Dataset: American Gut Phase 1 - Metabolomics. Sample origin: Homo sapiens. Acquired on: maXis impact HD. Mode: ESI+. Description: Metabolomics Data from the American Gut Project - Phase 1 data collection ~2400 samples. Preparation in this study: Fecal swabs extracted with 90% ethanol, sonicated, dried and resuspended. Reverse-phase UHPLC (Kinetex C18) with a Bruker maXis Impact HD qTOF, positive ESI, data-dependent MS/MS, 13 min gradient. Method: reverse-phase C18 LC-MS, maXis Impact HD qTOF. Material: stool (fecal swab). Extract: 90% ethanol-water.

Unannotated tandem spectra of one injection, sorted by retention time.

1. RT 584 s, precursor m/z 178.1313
91.0535 [354], 119.0506 [968], 120.0432 [307], 121.0743 [307], 122.0551 [461], 136.0856 [261], 137.0709 [369], 162.0965 [999]

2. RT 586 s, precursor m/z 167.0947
86.0287 [26], 107.0596 [26], 123.0814 [27], 123.0953 [36], 124.0866 [999], 125.0843 [96], 126.0743 [41], 126.1045 [41], 148.0947 [30], 149.0671 [50], 150.0647 [27], 150.0861 [45], 150.9854 [31], 151.0113 [34]

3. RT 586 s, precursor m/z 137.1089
95.0603 [58], 121.0806 [77], 123.0789 [61], 137.1079 [999]

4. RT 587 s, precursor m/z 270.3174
81.0326 [29], 100.1175 [37], 113.1336 [35], 123.0933 [36], 131.0720 [52], 148.0889 [81], 151.0107 [42], 172.0875 [32], 211.0049 [31], 211.0475 [25], 224.9968 [32], 230.1402 [184], 230.1802 [37], 270.3153 [999]

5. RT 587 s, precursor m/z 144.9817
100.0595 [31], 104.0456 [150], 121.9658 [999], 122.9655 [24], 131.9626 [192], 144.9805 [186]

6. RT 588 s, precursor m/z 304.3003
91.0526 [237], 104.0072 [242], 113.0573 [284], 137.1312 [142], 149.1317 [121], 168.0428 [116], 170.0298 [315], 190.0209 [689], 205.1142 [137], 212.2355 [699], 215.0030 [152], 245.1163 [152], 269.1025 [116], 304.3022 [999]

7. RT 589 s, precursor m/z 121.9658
82.0625 [551], 96.0812 [896], 103.9535 [620], 121.9666 [999]

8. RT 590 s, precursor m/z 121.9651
83.0579 [245], 121.9643 [999]

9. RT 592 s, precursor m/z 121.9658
79.0572 [347], 105.0429 [318], 121.9667 [999]

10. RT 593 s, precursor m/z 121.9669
94.0664 [129], 95.0604 [148], 104.0527 [148], 121.9656 [999]

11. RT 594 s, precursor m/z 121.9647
83.0594 [257], 104.0510 [200], 121.9664 [999]

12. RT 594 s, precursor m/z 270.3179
85.1022 [47], 132.9800 [26], 149.0595 [18], 181.1398 [28], 184.8905 [22], 187.0980 [22], 201.0599 [18], 214.0974 [19], 230.1346 [21], 231.0911 [22], 231.1217 [20], 254.2520 [20], 268.2578 [18], 270.3159 [999]

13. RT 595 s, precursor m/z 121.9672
80.9384 [218], 83.0620 [188], 121.9668 [999]

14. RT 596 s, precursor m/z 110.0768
82.0610 [566], 93.0703 [999], 95.0581 [866]

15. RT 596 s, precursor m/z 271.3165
80.9506 [463], 94.0649 [370], 124.0856 [333], 135.0927 [555], 148.0090 [463], 175.1148 [555], 178.9845 [333], 211.0179 [370], 230.1407 [592], 230.9840 [518], 231.1196 [389], 254.2508 [999], 256.2703 [333]

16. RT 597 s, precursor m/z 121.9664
81.0419 [82], 121.9658 [999]

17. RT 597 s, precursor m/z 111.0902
82.0535 [86], 95.0594 [92], 111.0904 [999]

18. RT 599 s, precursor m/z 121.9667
82.0604 [90], 95.0587 [69], 121.9650 [999]

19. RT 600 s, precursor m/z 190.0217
87.0199 [97], 87.9723 [170], 104.0087 [999], 104.9978 [267], 110.0823 [90], 125.0708 [76], 147.0549 [87], 148.0863 [87], 150.0766 [90], 161.0887 [101], 172.0869 [187], 173.1042 [97], 175.1307 [90], 177.0925 [83]

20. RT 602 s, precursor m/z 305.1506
87.9746 [621], 91.0542 [432], 113.0577 [391], 147.0153 [648], 155.9643 [999], 162.0107 [472], 170.0319 [810], 171.0347 [607], 177.0112 [391], 190.0239 [877], 212.2390 [526], 258.0080 [607], 279.9799 [472], 303.1358 [715]

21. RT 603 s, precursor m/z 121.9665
121.9664 [668], 122.0710 [999], 122.0976 [286]

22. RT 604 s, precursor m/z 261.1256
87.9806 [307], 90.9763 [999], 126.0223 [661], 133.0490 [277], 164.1061 [400], 175.0383 [307], 179.1052 [400], 190.0890 [492], 204.0645 [369], 214.1182 [476], 219.1766 [277], 243.1192 [430], 245.1809 [507], 259.2882 [461]

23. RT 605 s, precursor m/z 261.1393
82.9457 [866], 90.9763 [966], 137.1023 [566], 164.2146 [566], 175.0319 [866], 175.1186 [899], 191.8982 [899], 201.0701 [599], 203.1543 [599], 204.1492 [666], 218.8721 [999], 219.1391 [866], 221.1648 [633], 241.0170 [733]

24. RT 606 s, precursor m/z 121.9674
82.0622 [158], 121.9674 [999]

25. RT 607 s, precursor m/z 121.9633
121.0772 [406], 121.9669 [826], 122.0688 [473], 122.0963 [999]

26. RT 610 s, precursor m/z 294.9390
90.9762 [999], 105.0014 [68], 111.0078 [100], 158.9441 [97], 158.9644 [545], 160.9675 [71], 168.0348 [144], 172.0815 [66], 184.0340 [81], 184.1608 [66], 216.0742 [92], 226.9486 [142], 254.2767 [79], 254.9839 [76]

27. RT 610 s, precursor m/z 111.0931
82.0642 [46], 98.0067 [50], 111.0927 [999]

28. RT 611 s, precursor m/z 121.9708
121.9653 [999], 122.0700 [277], 122.0956 [651]

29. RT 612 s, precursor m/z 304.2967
79.0001 [131], 80.9499 [127], 87.9788 [196], 88.0716 [144], 91.0512 [271], 104.0075 [454], 105.0061 [314], 167.0154 [127], 168.0392 [236], 190.0208 [999], 212.2393 [480], 215.0054 [166], 259.0092 [144], 302.3026 [209]

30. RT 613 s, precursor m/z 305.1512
91.0560 [445], 104.0051 [193], 147.0136 [205], 155.9392 [181], 155.9645 [469], 168.0358 [740], 170.0323 [379], 190.0195 [999], 191.0399 [217], 201.0168 [259], 212.2357 [969], 286.0898 [174], 303.1400 [403], 303.3070 [223]

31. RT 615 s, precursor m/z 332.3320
90.9786 [70], 91.0458 [67], 148.0886 [140], 162.1276 [77], 162.9993 [93], 166.1137 [67], 240.2678 [57], 248.1570 [87], 263.0697 [63], 264.9748 [63], 270.9677 [57], 291.1335 [103], 306.1100 [87], 332.3340 [999]

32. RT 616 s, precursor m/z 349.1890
135.0018 [32], 175.1070 [60], 214.0169 [34], 223.1241 [34], 235.0068 [29], 273.0828 [31], 282.0206 [34], 309.0906 [40], 333.2132 [38], 337.2180 [40], 347.1367 [63], 347.1722 [47], 347.2931 [37], 349.1845 [999]

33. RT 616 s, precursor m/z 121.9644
121.0768 [194], 121.9658 [999], 122.0729 [422], 122.0967 [426]

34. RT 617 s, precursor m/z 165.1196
83.0605 [135], 84.0441 [40], 108.0028 [24], 109.1039 [21], 112.0557 [52], 122.0846 [48], 123.0912 [21], 124.0874 [999], 125.0698 [130], 126.1568 [26], 136.0488 [25], 147.0883 [23], 148.0870 [194], 149.0710 [26]

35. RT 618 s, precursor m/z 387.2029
80.9490 [115], 82.9444 [125], 147.0165 [80], 162.9951 [70], 168.0390 [123], 191.0182 [73], 223.0719 [70], 252.9875 [70], 317.9163 [93], 323.2604 [70], 384.3599 [68], 385.2606 [206], 385.2920 [326], 387.1996 [999]

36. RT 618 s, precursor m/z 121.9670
97.0775 [180], 121.9674 [999]

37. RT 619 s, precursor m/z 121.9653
95.0579 [71], 105.0675 [79], 107.0622 [83], 121.9661 [999]

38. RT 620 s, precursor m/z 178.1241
119.0519 [162], 137.0165 [58], 138.1022 [49], 151.0910 [64], 161.0706 [52], 162.1075 [76], 162.1230 [73], 178.1238 [999]

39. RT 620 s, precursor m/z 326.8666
90.9765 [999], 104.0074 [48], 105.0010 [54], 158.9632 [501], 161.0192 [54], 189.0530 [75], 190.0143 [46], 190.9013 [90], 208.9023 [46], 216.9280 [59], 261.1472 [54], 281.2457 [61], 283.1486 [77], 325.1225 [98]

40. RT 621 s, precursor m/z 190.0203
87.0214 [55], 87.9777 [451], 88.9793 [60], 104.0081 [999], 105.0075 [110], 125.0701 [53], 144.0050 [50], 147.0100 [105], 148.0924 [76], 162.1030 [87], 173.0849 [64], 175.9720 [71], 176.9734 [82], 177.9368 [71]

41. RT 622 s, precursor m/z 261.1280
90.9776 [999], 126.0262 [812], 173.9881 [677], 179.1191 [356], 189.0894 [525], 192.0726 [305], 203.1350 [779]

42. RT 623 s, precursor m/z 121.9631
121.0789 [145], 121.9650 [999], 122.0704 [223], 122.0926 [94]

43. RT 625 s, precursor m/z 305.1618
91.0548 [305], 147.0139 [229], 155.9630 [173], 168.0406 [701], 169.1659 [271], 170.0277 [451], 190.0201 [999], 212.2386 [708], 214.2421 [222], 219.0442 [132], 235.0981 [160], 289.1223 [139], 303.1312 [271], 303.3083 [222]

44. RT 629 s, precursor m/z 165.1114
83.0560 [68], 84.0456 [55], 107.0658 [66], 109.0788 [47], 122.0682 [49], 123.0876 [41], 124.0869 [999], 125.0769 [93], 126.0779 [56], 132.0802 [43], 147.0914 [51], 148.0889 [183], 149.0904 [64], 165.1139 [931]
